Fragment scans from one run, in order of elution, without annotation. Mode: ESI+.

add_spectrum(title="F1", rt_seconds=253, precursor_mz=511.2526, mz=np.array([123.0808, 123.1122, 126.0631, 151.0818, 188.1590, 267.0899, 267.1222, 281.1567, 291.1592, 318.1251, 333.1433, 349.1055, 349.1722, 353.2268, 495.3628, 508.2964, 509.2686, 511.2504]), int=np.array([4, 4, 3, 5, 5, 3, 12, 4, 4, 5, 5, 4, 4, 4, 4, 6, 16, 100]))

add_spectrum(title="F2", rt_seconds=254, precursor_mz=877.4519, mz=np.array([464.2128, 465.2135, 509.2552, 511.2731, 513.2749, 514.2862, 527.2743, 531.2664, 570.2907, 586.3110, 629.2963, 630.2953, 631.3115, 743.1283, 753.3623, 755.3871, 788.1804, 877.4531]), int=np.array([6, 6, 6, 10, 7, 5, 7, 5, 5, 8, 50, 17, 5, 7, 6, 6, 5, 100]))

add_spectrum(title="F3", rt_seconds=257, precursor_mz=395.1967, mz=np.array([99.0437, 107.0501, 173.0979, 178.0594, 194.1699, 195.1028, 213.0916, 229.1300, 235.0817, 289.1569, 290.1554, 327.2442, 335.1855, 337.1050, 377.2403, 393.1787, 393.2270, 395.1995]), int=np.array([12, 42, 9, 12, 13, 9, 11, 51, 14, 94, 18, 13, 10, 14, 16, 26, 24, 100]))

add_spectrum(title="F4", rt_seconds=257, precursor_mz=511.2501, mz=np.array([130.0726, 175.1192, 261.1207, 285.0978, 301.1070, 346.1419, 362.1690, 376.1821, 385.1846, 463.2351, 467.2631, 488.2018, 491.2836, 508.2852, 508.3580, 509.2462, 509.2778, 511.2520]), int=np.array([4, 4, 4, 8, 4, 4, 4, 5, 6, 5, 4, 5, 4, 4, 5, 7, 11, 100]))

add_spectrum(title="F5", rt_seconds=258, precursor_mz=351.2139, mz=np.array([93.0506, 135.0860, 153.0899, 161.1198, 182.1576, 238.0317, 247.0897, 249.0932, 253.1298, 257.1231, 269.1104, 271.1520, 295.1295, 302.1395, 332.2601, 349.1578, 349.1996, 351.2141]), int=np.array([2, 2, 1, 1, 1, 1, 2, 1, 2, 2, 1, 2, 2, 2, 2, 2, 5, 100]))

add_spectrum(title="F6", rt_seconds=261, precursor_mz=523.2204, mz=np.array([127.1153, 214.1652, 217.1678, 223.1049, 261.1147, 277.1743, 297.2357, 334.6575, 402.2433, 403.1768, 435.1595, 463.1866, 488.3330, 520.3154, 521.2499, 521.3052, 521.3453, 523.2178]), int=np.array([13, 8, 9, 12, 18, 15, 8, 9, 8, 10, 12, 24, 11, 14, 20, 29, 43, 100]))

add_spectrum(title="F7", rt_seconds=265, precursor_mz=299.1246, mz=np.array([81.0705, 93.0719, 95.0845, 97.1033, 113.0598, 135.1192, 143.1024, 163.0713, 163.1525, 165.0538, 167.1066, 170.1496, 240.1306, 261.2242, 279.2236, 289.1417, 297.1559, 299.1225]), int=np.array([9, 13, 14, 10, 10, 11, 10, 15, 12, 10, 9, 9, 11, 9, 12, 16, 21, 100]))

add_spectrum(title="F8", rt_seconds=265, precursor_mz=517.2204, mz=np.array([131.0905, 142.9372, 171.1030, 195.0984, 233.0670, 261.1109, 305.1753, 332.6630, 375.2377, 397.2672, 441.2108, 476.6587, 480.2957, 509.8135, 514.3126, 515.2582, 515.3554, 517.2203]), int=np.array([9, 100, 7, 7, 8, 7, 7, 7, 8, 8, 8, 9, 7, 7, 8, 11, 10, 68]))

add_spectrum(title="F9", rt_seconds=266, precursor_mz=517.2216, mz=np.array([135.1181, 142.9381, 144.9323, 153.0887, 154.1622, 160.9465, 173.1314, 241.1923, 258.1408, 261.1078, 309.1472, 337.1091, 397.2728, 398.2755, 441.2153, 501.3202, 515.3072, 517.2221]), int=np.array([5, 100, 3, 4, 4, 14, 4, 3, 4, 6, 5, 5, 8, 5, 5, 6, 6, 49]))

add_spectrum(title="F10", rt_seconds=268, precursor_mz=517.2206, mz=np.array([142.9391, 148.0610, 160.9541, 188.1090, 198.1851, 201.1186, 208.0013, 397.2657, 398.2788, 429.1311, 461.2805, 479.2753, 499.2886, 514.3665, 515.2211, 515.2579, 515.2970, 517.2231]), int=np.array([100, 5, 7, 7, 6, 6, 5, 7, 5, 5, 7, 8, 5, 16, 6, 18, 9, 79]))

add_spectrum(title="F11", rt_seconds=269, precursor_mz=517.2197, mz=np.array([116.0643, 142.9387, 188.0672, 220.1192, 261.1192, 291.1783, 293.1356, 357.2742, 419.2459, 437.2606, 479.2671, 479.3205, 514.2303, 514.3589, 515.2047, 515.2482, 515.3230, 517.2222]), int=np.array([6, 100, 6, 12, 6, 5, 6, 6, 6, 6, 6, 6, 5, 10, 6, 7, 7, 40]))

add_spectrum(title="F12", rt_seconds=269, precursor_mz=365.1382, mz=np.array([87.0457, 143.0833, 176.1091, 198.0858, 239.1760, 244.7336, 259.2272, 263.0806, 278.0995, 308.2937, 335.1912, 339.8716, 347.3081, 348.3145, 363.1779, 363.2032, 363.2993, 365.1357]), int=np.array([2, 3, 3, 2, 2, 3, 2, 2, 4, 3, 2, 4, 3, 3, 6, 4, 3, 100]))

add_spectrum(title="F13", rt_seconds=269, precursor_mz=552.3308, mz=np.array([294.7741, 337.1022, 357.2756, 396.2351, 413.2345, 431.2394, 449.2604, 493.1848, 511.2078, 516.3118, 529.2187, 530.2203, 547.2178, 549.2852, 549.3210, 549.3657, 550.3777, 552.3284]), int=np.array([16, 20, 43, 21, 51, 20, 16, 21, 40, 23, 100, 23, 24, 32, 39, 25, 39, 47]))

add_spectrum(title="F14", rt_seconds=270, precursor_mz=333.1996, mz=np.array([85.0628, 97.0629, 105.0345, 110.1073, 127.1071, 131.1014, 136.1259, 144.0903, 149.0597, 150.0621, 155.0345, 202.1698, 202.9270, 237.1903, 263.0529, 293.0675, 295.2260, 333.2033]), int=np.array([4, 4, 10, 4, 5, 4, 3, 4, 100, 11, 5, 4, 4, 3, 4, 4, 4, 66]))

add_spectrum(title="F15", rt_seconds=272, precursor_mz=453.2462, mz=np.array([113.0645, 135.1236, 145.1052, 191.1116, 215.0280, 227.1252, 245.1904, 249.1449, 265.1356, 290.1549, 295.2513, 336.1738, 348.2025, 427.1959, 451.1690, 451.2364, 451.2750, 453.2468]), int=np.array([8, 7, 7, 9, 9, 9, 7, 8, 11, 7, 7, 7, 7, 7, 7, 27, 35, 100]))

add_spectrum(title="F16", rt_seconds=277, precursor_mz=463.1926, mz=np.array([119.0864, 135.0855, 195.0997, 269.1385, 271.1170, 284.0247, 291.1737, 297.2245, 337.2639, 347.1046, 348.1181, 355.2582, 391.6765, 447.2810, 447.3127, 448.3199, 461.2565, 463.1956]), int=np.array([3, 4, 4, 5, 5, 4, 6, 4, 5, 16, 3, 14, 3, 6, 10, 5, 14, 100]))

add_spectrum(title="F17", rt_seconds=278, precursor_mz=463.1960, mz=np.array([85.0656, 113.0607, 119.0849, 145.1031, 151.0777, 157.0897, 309.2548, 337.2589, 347.1169, 348.1156, 355.2610, 360.2537, 373.2708, 447.3098, 448.3170, 461.2453, 461.2888, 463.1950]), int=np.array([7, 5, 6, 11, 6, 6, 6, 7, 7, 7, 12, 5, 14, 17, 8, 12, 8, 100]))

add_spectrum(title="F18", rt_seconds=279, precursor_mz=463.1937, mz=np.array([185.1304, 233.0779, 262.1163, 309.2261, 309.2615, 337.2438, 347.1091, 355.2657, 362.2701, 367.1029, 373.2696, 405.2603, 417.1627, 417.2654, 447.3041, 461.2094, 461.2760, 463.1928]), int=np.array([4, 5, 5, 7, 9, 5, 4, 17, 4, 4, 4, 5, 4, 4, 12, 5, 10, 100]))

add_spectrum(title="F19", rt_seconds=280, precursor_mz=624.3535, mz=np.array([133.9702, 187.1519, 220.0927, 269.1350, 319.1909, 325.2010, 337.1054, 337.1462, 365.1307, 366.1372, 377.2316, 603.2791, 621.3476, 621.3886, 622.0233, 622.2755, 622.4162, 624.3568]), int=np.array([6, 7, 6, 6, 5, 5, 14, 6, 5, 5, 7, 5, 16, 17, 14, 16, 6, 100]))

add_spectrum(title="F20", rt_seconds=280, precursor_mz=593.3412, mz=np.array([180.1035, 181.1052, 245.1396, 277.1462, 279.1479, 303.1688, 337.1067, 338.1049, 343.1643, 377.1941, 379.2073, 468.2572, 488.3588, 499.3350, 510.6779, 590.3262, 591.3151, 591.3487]), int=np.array([100, 13, 17, 9, 13, 82, 21, 11, 12, 15, 12, 10, 10, 10, 10, 11, 33, 21]))

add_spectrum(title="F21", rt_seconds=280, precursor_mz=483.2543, mz=np.array([159.1066, 175.0910, 195.1070, 205.0709, 206.1235, 273.1247, 285.1040, 358.0804, 395.6918, 440.2954, 442.6909, 465.2721, 477.8148, 480.1916, 481.2463, 481.2877, 481.3217, 483.2544]), int=np.array([12, 11, 10, 10, 9, 12, 10, 10, 10, 12, 13, 16, 10, 11, 26, 17, 11, 100]))

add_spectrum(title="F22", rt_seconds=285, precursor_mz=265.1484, mz=np.array([102.0945, 118.9526, 119.0770, 133.0995, 137.0927, 143.8705, 161.1320, 187.0889, 191.0954, 196.9616, 197.0983, 231.0600, 233.1290, 242.1076, 245.1327, 246.1972, 249.1425, 257.0504]), int=np.array([93, 80, 73, 78, 67, 85, 70, 67, 95, 82, 80, 70, 93, 78, 73, 100, 70, 73]))

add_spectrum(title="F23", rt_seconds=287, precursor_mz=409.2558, mz=np.array([125.0614, 125.0881, 175.1114, 206.0475, 257.1288, 258.1743, 275.1031, 287.1762, 298.1736, 302.0926, 323.1922, 353.2001, 373.2343, 393.1997, 407.2096, 407.2691, 407.3149, 409.2556]), int=np.array([4, 4, 3, 4, 3, 4, 4, 4, 4, 4, 4, 4, 5, 4, 19, 5, 5, 100]))

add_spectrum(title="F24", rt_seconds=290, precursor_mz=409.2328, mz=np.array([125.0940, 189.1018, 221.0934, 249.1499, 250.0636, 261.0422, 342.1658, 356.2582, 357.2758, 374.1251, 375.3018, 379.0515, 389.2410, 391.1845, 407.2106, 407.2352, 407.2786, 409.2375]), int=np.array([10, 13, 11, 16, 10, 14, 11, 10, 15, 10, 14, 11, 17, 12, 29, 35, 30, 100]))

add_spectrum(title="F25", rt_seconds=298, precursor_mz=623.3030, mz=np.array([125.0949, 209.0715, 211.0930, 233.0805, 309.1690, 337.2351, 365.1393, 413.2692, 435.2002, 437.2108, 558.0201, 600.6312, 620.3317, 620.4014, 621.2798, 621.3185, 621.4180, 623.2992]), int=np.array([4, 3, 3, 8, 4, 3, 3, 3, 8, 5, 3, 3, 4, 3, 5, 8, 40, 100]))

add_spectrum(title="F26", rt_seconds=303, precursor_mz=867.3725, mz=np.array([411.2493, 437.1937, 438.1946, 449.2454, 449.2787, 451.2287, 451.2673, 453.1670, 453.2457, 454.1715, 455.1662, 456.1615, 807.3418, 867.3667]), int=np.array([3, 22, 6, 2, 2, 2, 2, 100, 3, 27, 12, 4, 5, 9]))

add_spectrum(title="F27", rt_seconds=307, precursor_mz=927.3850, mz=np.array([135.0846, 203.0718, 305.1873, 517.3004, 627.2659, 687.2942, 747.3109, 789.9795, 790.9894, 807.3264, 808.3437, 867.1751, 867.3588, 868.3631, 923.0070, 923.0231, 924.0263, 927.3862]), int=np.array([12, 8, 12, 8, 11, 9, 11, 11, 13, 19, 11, 8, 48, 9, 40, 38, 47, 100]))

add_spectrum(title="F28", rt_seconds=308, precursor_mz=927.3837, mz=np.array([155.0885, 169.1043, 197.1331, 317.1252, 322.9364, 407.1906, 426.2648, 523.2540, 567.2701, 613.1735, 703.3735, 747.3333, 790.9868, 867.3675, 868.3752, 923.0110, 924.0229, 927.3853]), int=np.array([8, 9, 8, 10, 10, 9, 11, 9, 9, 8, 9, 9, 8, 33, 19, 57, 21, 100]))

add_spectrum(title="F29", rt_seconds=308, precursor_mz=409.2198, mz=np.array([105.9802, 119.0910, 127.1076, 175.1115, 179.0649, 208.1437, 209.1221, 239.1515, 249.1443, 254.1478, 309.1368, 333.1850, 353.1977, 353.2427, 375.2559, 407.2422, 407.2816, 409.2202]), int=np.array([6, 6, 7, 6, 6, 6, 5, 6, 9, 6, 6, 6, 6, 6, 9, 42, 8, 100]))

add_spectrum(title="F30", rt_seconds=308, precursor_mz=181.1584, mz=np.array([93.0702, 107.0823, 111.0797, 125.1012, 139.1100, 177.9755, 181.1605]), int=np.array([6, 7, 9, 9, 10, 7, 100]))

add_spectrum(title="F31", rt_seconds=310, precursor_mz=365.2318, mz=np.array([99.0450, 109.0648, 111.0469, 115.1136, 123.0470, 157.0124, 161.0620, 211.0934, 219.2048, 249.1429, 298.2722, 324.1477, 341.1445, 345.2032, 363.1183, 363.2069, 363.2487, 365.2303]), int=np.array([10, 9, 9, 17, 12, 15, 14, 12, 12, 19, 11, 10, 19, 10, 14, 25, 26, 100]))

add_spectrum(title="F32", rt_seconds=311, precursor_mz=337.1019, mz=np.array([93.0582, 146.1029, 189.8803, 202.0395, 206.0991, 209.0933, 217.0701, 217.1891, 253.1424, 262.8233, 335.2203, 337.1037]), int=np.array([1, 1, 1, 1, 1, 1, 1, 1, 1, 1, 18, 100]))

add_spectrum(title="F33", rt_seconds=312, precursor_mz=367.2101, mz=np.array([85.0671, 87.0438, 111.0779, 123.0388, 133.0989, 135.0796, 189.0870, 225.1138, 225.2110, 249.1485, 258.9826, 349.2414, 354.6986, 362.6754, 365.1374, 365.1939, 365.2295, 367.2090]), int=np.array([3, 3, 3, 3, 4, 3, 3, 3, 3, 12, 3, 5, 3, 4, 100, 10, 30, 45]))

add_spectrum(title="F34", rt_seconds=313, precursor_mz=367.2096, mz=np.array([99.0816, 119.0837, 163.0715, 165.0465, 244.1094, 248.0785, 249.1500, 249.1721, 250.1578, 288.1509, 303.2045, 348.2545, 349.2364, 365.0772, 365.1343, 365.1969, 365.2317, 367.2076]), int=np.array([4, 4, 4, 5, 6, 4, 4, 4, 5, 5, 4, 4, 5, 6, 100, 22, 18, 22]))

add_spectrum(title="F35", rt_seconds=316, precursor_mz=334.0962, mz=np.array([105.0336, 149.0596, 150.0628, 197.0120, 215.0224, 334.0970]), int=np.array([9, 100, 14, 2, 3, 16]))

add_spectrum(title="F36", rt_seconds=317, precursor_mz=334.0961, mz=np.array([105.0338, 149.0595, 150.0630, 215.0220, 334.0970]), int=np.array([11, 100, 13, 3, 21]))

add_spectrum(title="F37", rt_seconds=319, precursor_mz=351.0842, mz=np.array([99.0793, 105.0464, 106.9707, 110.0712, 144.0554, 144.1700, 147.1146, 149.0593, 150.0610, 215.0170, 216.0242, 221.0929, 229.9720, 291.2272, 333.2058, 334.2412, 349.1890, 351.0875]), int=np.array([5, 5, 8, 5, 4, 5, 6, 100, 17, 6, 4, 4, 5, 5, 4, 4, 11, 58]))

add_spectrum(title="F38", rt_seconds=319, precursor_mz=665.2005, mz=np.array([149.0584, 334.0977, 335.6645, 337.1032, 338.1090, 339.1126, 339.2579, 350.2073, 351.0846, 351.1873, 351.2147, 353.0755, 353.2363, 355.2201, 373.2254, 391.2318, 663.3990]), int=np.array([4, 2, 2, 100, 21, 2, 3, 2, 5, 3, 3, 16, 2, 5, 10, 3, 3]))

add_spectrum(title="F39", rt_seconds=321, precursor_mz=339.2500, mz=np.array([337.1042, 339.2516]), int=np.array([100, 10]))

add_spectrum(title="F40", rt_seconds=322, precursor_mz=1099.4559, mz=np.array([131.0870, 144.0875, 174.1070, 195.1160, 221.1308, 233.1273, 357.2317, 477.2545, 537.2891, 739.3216, 799.3805, 919.4123, 980.4177, 981.4155, 1039.4409, 1040.4387, 1041.4281, 1099.4541]), int=np.array([5, 5, 4, 5, 5, 5, 7, 6, 6, 4, 5, 12, 7, 7, 14, 11, 6, 100]))

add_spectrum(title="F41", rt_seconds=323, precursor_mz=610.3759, mz=np.array([125.0959, 282.2766, 287.1616, 291.1976, 293.2055, 294.2159, 298.1591, 337.1053, 338.1082, 339.0999, 359.1843, 369.1866, 420.7323, 427.3610, 428.3695, 592.3773, 607.3329, 610.3763]), int=np.array([4, 7, 4, 4, 5, 4, 4, 100, 18, 11, 4, 5, 4, 7, 5, 4, 8, 75]))

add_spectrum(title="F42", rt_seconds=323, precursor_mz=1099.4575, mz=np.array([155.0828, 167.0838, 169.0912, 257.1063, 477.2674, 571.3663, 619.3015, 679.2302, 680.3110, 799.3400, 859.3823, 919.3992, 979.4095, 981.4238, 1039.4402, 1040.4478, 1096.0892, 1099.4535]), int=np.array([6, 11, 6, 7, 10, 6, 9, 6, 6, 6, 8, 19, 13, 7, 25, 8, 6, 100]))

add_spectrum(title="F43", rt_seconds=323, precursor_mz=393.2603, mz=np.array([82.0771, 149.0587, 158.0658, 202.1604, 207.1301, 215.0937, 229.1349, 243.1081, 245.1348, 253.1197, 299.8954, 309.1830, 323.1538, 337.1049, 384.1754, 391.1895, 391.2426, 393.2630]), int=np.array([4, 8, 4, 4, 4, 5, 4, 5, 5, 4, 4, 4, 6, 13, 4, 4, 17, 100]))

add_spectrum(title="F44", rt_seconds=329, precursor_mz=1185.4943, mz=np.array([180.0859, 334.0826, 368.2527, 383.2441, 449.2303, 504.2692, 564.3025, 705.3231, 804.3694, 945.3994, 1005.4376, 1006.4618, 1065.4668, 1066.4685, 1125.4700, 1126.4724, 1127.4928, 1185.4940]), int=np.array([4, 5, 4, 5, 4, 5, 4, 6, 4, 7, 6, 4, 7, 7, 7, 6, 5, 100]))

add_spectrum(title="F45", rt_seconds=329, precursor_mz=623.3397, mz=np.array([121.1009, 133.1126, 142.9467, 153.0720, 233.0752, 242.1632, 277.2121, 337.1066, 365.1122, 365.1491, 393.1853, 437.1989, 441.3400, 603.3293, 620.3524, 621.3364, 621.4008, 623.3434]), int=np.array([8, 9, 9, 8, 8, 9, 8, 29, 10, 11, 8, 9, 8, 9, 13, 12, 12, 100]))

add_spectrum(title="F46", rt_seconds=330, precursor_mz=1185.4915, mz=np.array([131.0923, 143.0875, 383.2482, 503.2755, 563.3007, 825.3680, 945.4170, 1005.4473, 1065.4071, 1065.4559, 1066.4467, 1067.4470, 1125.4601, 1126.5188, 1127.4768, 1181.5260, 1183.4674, 1185.4937]), int=np.array([4, 4, 4, 3, 4, 4, 4, 7, 5, 12, 8, 4, 12, 6, 8, 4, 4, 100]))

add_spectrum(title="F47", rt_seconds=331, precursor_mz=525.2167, mz=np.array([81.0715, 95.0873, 149.1006, 157.0837, 213.1747, 253.1470, 261.1140, 288.0992, 305.1141, 323.2273, 403.1705, 487.3379, 488.3359, 505.3220, 522.3349, 523.2689, 523.3414, 525.2100]), int=np.array([9, 9, 9, 11, 7, 22, 16, 8, 10, 8, 11, 11, 8, 11, 20, 9, 10, 100]))

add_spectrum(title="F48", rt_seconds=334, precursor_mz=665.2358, mz=np.array([201.1137, 203.1261, 235.1383, 335.2167, 336.1297, 337.1030, 338.1064, 351.1207, 352.1187, 352.1535, 353.1261, 357.1487, 365.2218, 662.3871, 662.4294, 663.3724, 663.4101, 663.4679]), int=np.array([2, 2, 3, 3, 3, 60, 11, 100, 12, 2, 6, 4, 2, 2, 2, 5, 5, 5]))

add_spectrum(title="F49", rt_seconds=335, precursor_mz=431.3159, mz=np.array([84.9004, 121.1028, 145.0982, 147.1138, 159.1166, 171.1149, 226.9502, 253.1930, 254.1938, 255.2200, 271.2076, 272.2087, 355.2555, 405.1632, 413.3028, 414.3081, 429.3005, 431.3184]), int=np.array([16, 15, 18, 15, 14, 19, 16, 55, 21, 18, 100, 28, 19, 25, 49, 32, 34, 78]))

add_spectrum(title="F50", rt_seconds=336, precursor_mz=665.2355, mz=np.array([335.1263, 337.1071, 338.1082, 339.1120, 351.1205, 352.1240, 518.3012, 663.3317, 663.3813, 663.4254]), int=np.array([5, 77, 20, 4, 100, 31, 2, 2, 5, 3]))

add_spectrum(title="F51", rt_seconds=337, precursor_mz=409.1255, mz=np.array([84.0805, 97.0632, 127.1158, 155.0880, 159.1161, 215.0736, 225.1703, 249.0387, 277.2173, 312.2863, 333.2492, 351.1788, 368.1711, 371.1379, 388.9316, 407.2343, 407.3214, 409.1248]), int=np.array([7, 6, 6, 9, 13, 7, 8, 7, 10, 9, 15, 8, 8, 8, 7, 11, 7, 100]))

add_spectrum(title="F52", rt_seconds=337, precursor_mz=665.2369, mz=np.array([243.1654, 251.1291, 333.1615, 337.1039, 338.1128, 349.1783, 350.2048, 351.1184, 352.1215, 352.3036, 353.1383, 357.1595, 493.2710, 595.9435, 645.4288, 662.1793, 663.3227, 663.4205]), int=np.array([5, 4, 5, 90, 16, 6, 5, 100, 27, 5, 5, 5, 5, 4, 5, 5, 8, 33]))

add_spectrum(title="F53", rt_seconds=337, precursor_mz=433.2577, mz=np.array([149.1276, 160.1218, 179.0044, 183.1281, 241.2023, 271.2120, 301.1595, 333.1980, 365.1718, 395.3451, 405.1647, 416.2445, 416.3265, 423.1713, 431.2343, 431.2892, 431.3168, 433.2542]), int=np.array([7, 6, 5, 7, 5, 5, 5, 5, 7, 8, 9, 5, 5, 10, 7, 9, 23, 100]))

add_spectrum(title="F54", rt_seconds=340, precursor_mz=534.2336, mz=np.array([105.0337, 149.0589, 150.0627, 193.0842, 300.0854, 307.1181, 308.1189, 347.1141, 351.1486, 391.2072, 501.2804, 503.3122, 513.3149, 531.3229, 531.4018, 532.2632, 532.3710, 534.2403]), int=np.array([16, 100, 8, 17, 3, 31, 3, 4, 6, 3, 3, 4, 4, 6, 6, 4, 3, 6]))

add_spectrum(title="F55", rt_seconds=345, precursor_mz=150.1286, mz=np.array([84.9609, 105.0080, 105.0340, 113.0328, 116.0643, 122.0977, 134.0954, 135.1040, 136.1047, 137.1450, 145.1829, 150.1275]), int=np.array([1, 1, 6, 1, 1, 1, 1, 17, 1, 1, 1, 100]))

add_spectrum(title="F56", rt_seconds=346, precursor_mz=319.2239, mz=np.array([93.0668, 99.0795, 121.0992, 123.1194, 125.0975, 150.0630, 151.0698, 187.0872, 220.0569, 230.0337, 236.0977, 239.2396, 245.1525, 262.0469, 287.1682, 301.2105, 317.2124, 319.2261]), int=np.array([4, 6, 4, 4, 4, 3, 6, 5, 6, 3, 5, 3, 5, 4, 3, 29, 3, 100]))

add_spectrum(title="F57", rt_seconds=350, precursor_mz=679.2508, mz=np.array([337.1041, 338.1067, 365.1363, 366.1396, 367.1383, 676.4127, 676.9125]), int=np.array([100, 21, 62, 12, 2, 3, 2]))

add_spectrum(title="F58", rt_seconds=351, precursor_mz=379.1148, mz=np.array([105.0351, 106.0374, 109.1025, 145.0630, 151.0353, 157.0656, 160.0803, 163.0497, 163.0747, 164.0774, 165.0762, 185.1012, 195.1039, 212.2566, 345.2411, 346.2537, 377.2336, 379.1168]), int=np.array([18, 3, 3, 7, 8, 5, 3, 3, 100, 6, 3, 5, 3, 4, 27, 5, 3, 78]))

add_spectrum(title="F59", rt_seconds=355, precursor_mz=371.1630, mz=np.array([107.0875, 121.0697, 149.0597, 149.0957, 171.1181, 200.0393, 204.1241, 204.1470, 207.0565, 219.2099, 278.2849, 279.2323, 281.2359, 301.2881, 326.1653, 339.1923, 353.2747, 371.1619]), int=np.array([6, 7, 9, 9, 7, 8, 7, 8, 8, 7, 9, 12, 7, 8, 8, 8, 10, 100]))

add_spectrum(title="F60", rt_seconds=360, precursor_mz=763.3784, mz=np.array([146.9817, 203.0407, 221.0562, 321.1453, 365.1353, 366.1391, 367.1423, 419.2812, 421.2326, 422.2358, 423.0939, 423.2364]), int=np.array([5, 3, 5, 10, 27, 5, 3, 3, 100, 22, 2, 3]))

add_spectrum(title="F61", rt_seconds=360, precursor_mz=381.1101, mz=np.array([105.0339, 107.0528, 107.0854, 121.1021, 141.0874, 151.9854, 159.1218, 162.1408, 163.1481, 229.9930, 240.1557, 263.2060, 285.2206, 323.2655, 340.1897, 366.2606, 379.1466, 379.2482]), int=np.array([100, 68, 72, 57, 60, 62, 60, 95, 62, 68, 68, 70, 57, 70, 62, 57, 65, 68]))

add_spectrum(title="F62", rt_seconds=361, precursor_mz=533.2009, mz=np.array([105.0338, 160.9928, 163.0746, 178.9984, 197.0109, 215.0233, 301.1075, 319.0488, 362.1277, 363.1310, 364.1246, 399.1101, 503.1402, 504.1428, 505.1494, 521.1444]), int=np.array([9, 3, 10, 2, 6, 3, 3, 3, 100, 10, 3, 5, 13, 2, 2, 5]))

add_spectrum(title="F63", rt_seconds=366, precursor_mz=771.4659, mz=np.array([87.0419, 89.0606, 133.0859, 147.0796, 165.0882, 177.1117, 221.1402, 247.2062, 265.1637, 291.2357, 309.1924, 727.4054, 728.4112, 728.9125, 760.4765, 768.9850, 769.4888, 771.4639]), int=np.array([1, 3, 5, 2, 1, 3, 3, 3, 2, 2, 2, 1, 2, 1, 2, 26, 22, 100]))

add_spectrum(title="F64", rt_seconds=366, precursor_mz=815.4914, mz=np.array([89.0612, 121.0653, 133.0859, 177.1136, 221.1374, 247.2046, 291.2333, 365.1362, 407.2013, 451.2297, 507.2828, 595.3234, 603.3283, 639.3634, 804.9907, 813.0096, 813.5130, 815.4882]), int=np.array([5, 1, 5, 1, 1, 3, 1, 1, 1, 3, 1, 2, 1, 1, 1, 24, 29, 100]))

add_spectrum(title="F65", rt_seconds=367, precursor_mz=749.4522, mz=np.array([89.0589, 133.0851, 144.0772, 175.0946, 177.1125, 221.1375, 243.1544, 247.2062, 265.1631, 291.2319, 407.2057, 451.2341, 738.4597, 738.9628, 739.4682, 746.9734, 747.4745, 749.4503]), int=np.array([4, 6, 2, 1, 3, 2, 1, 2, 1, 3, 1, 1, 2, 2, 1, 28, 23, 100]))

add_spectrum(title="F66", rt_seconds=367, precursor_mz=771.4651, mz=np.array([89.0598, 133.0851, 166.0891, 175.0975, 177.1136, 221.1389, 247.2031, 271.1478, 291.2313, 407.2100, 451.2279, 728.9122, 729.4041, 760.4776, 760.9762, 768.9842, 769.4872, 771.4639]), int=np.array([5, 5, 1, 1, 4, 1, 2, 1, 2, 2, 1, 1, 1, 2, 2, 27, 21, 100]))

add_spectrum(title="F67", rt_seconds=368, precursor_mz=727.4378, mz=np.array([89.0597, 121.0635, 133.0853, 144.0746, 165.0904, 177.1115, 199.1250, 221.1388, 243.1526, 247.2059, 265.1664, 291.2296, 716.4477, 716.9507, 724.4314, 724.9605, 725.4614, 727.4366]), int=np.array([3, 1, 4, 1, 1, 3, 1, 2, 1, 1, 2, 2, 2, 3, 1, 27, 21, 100]))

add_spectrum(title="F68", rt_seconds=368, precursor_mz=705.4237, mz=np.array([85.1009, 89.0601, 131.0708, 133.0851, 166.0909, 177.1116, 221.1381, 247.2053, 265.1660, 291.2317, 359.2938, 365.1339, 451.2316, 694.4346, 694.9349, 702.9454, 703.4484, 705.4234]), int=np.array([1, 3, 1, 4, 1, 4, 2, 1, 1, 2, 1, 3, 1, 3, 2, 25, 20, 100]))

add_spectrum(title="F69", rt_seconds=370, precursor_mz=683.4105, mz=np.array([89.0594, 121.0640, 133.0850, 144.0770, 155.0991, 177.1105, 221.1360, 247.2043, 291.2286, 365.1347, 366.1409, 419.2253, 451.2307, 672.4219, 672.9181, 680.9321, 681.4313, 683.4099]), int=np.array([4, 1, 5, 1, 1, 4, 2, 2, 1, 1, 2, 1, 2, 2, 2, 24, 16, 100]))

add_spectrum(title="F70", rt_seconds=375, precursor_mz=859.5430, mz=np.array([167.1093, 177.1158, 248.2102, 287.1488, 298.1705, 419.2333, 455.2690, 507.2723, 539.2827, 611.3207, 773.4304, 774.4333, 855.5762, 856.5793, 857.0352, 857.5135, 857.5674, 859.5402]), int=np.array([1, 1, 1, 1, 1, 1, 1, 1, 1, 2, 2, 2, 5, 4, 1, 2, 1, 100]))

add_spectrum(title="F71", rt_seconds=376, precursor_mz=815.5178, mz=np.array([89.0608, 121.0656, 133.0845, 142.9488, 209.0528, 247.2095, 463.2579, 517.2892, 729.3951, 730.4075, 778.4882, 778.9698, 811.5147, 811.5721, 812.5613, 813.4930, 813.5577, 815.5128]), int=np.array([2, 2, 2, 2, 1, 2, 2, 3, 3, 3, 2, 2, 2, 2, 4, 2, 2, 100]))

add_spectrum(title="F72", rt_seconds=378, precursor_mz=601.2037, mz=np.array([89.0532, 105.8988, 133.0891, 221.1377, 233.0749, 291.2315, 319.2326, 341.3044, 457.2885, 487.3064, 491.2943, 563.8520, 569.3592, 597.3934, 598.3220, 598.3862, 599.3370, 601.2070]), int=np.array([3, 4, 5, 3, 3, 5, 3, 3, 4, 3, 4, 3, 4, 3, 4, 4, 5, 100]))

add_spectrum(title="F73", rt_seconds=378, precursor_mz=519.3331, mz=np.array([89.0595, 133.0859, 177.1114, 516.8477, 517.2869, 517.3704, 519.3322]), int=np.array([3, 4, 3, 3, 5, 100, 44]))

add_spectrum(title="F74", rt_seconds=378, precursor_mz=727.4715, mz=np.array([121.1001, 133.0852, 166.0865, 186.0869, 199.0971, 214.1147, 271.1573, 283.1811, 349.1837, 407.2014, 415.2476, 641.3739, 690.4194, 690.9207, 724.4656, 725.4421, 725.5114, 725.9448]), int=np.array([69, 90, 100, 76, 69, 59, 80, 75, 65, 61, 75, 61, 87, 75, 65, 86, 61, 92]))

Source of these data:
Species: Homo sapiens
MS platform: maXis
Study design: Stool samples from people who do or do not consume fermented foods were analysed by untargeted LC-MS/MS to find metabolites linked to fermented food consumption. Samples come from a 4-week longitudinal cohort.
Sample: material: feces
Project: Danone fermentation study
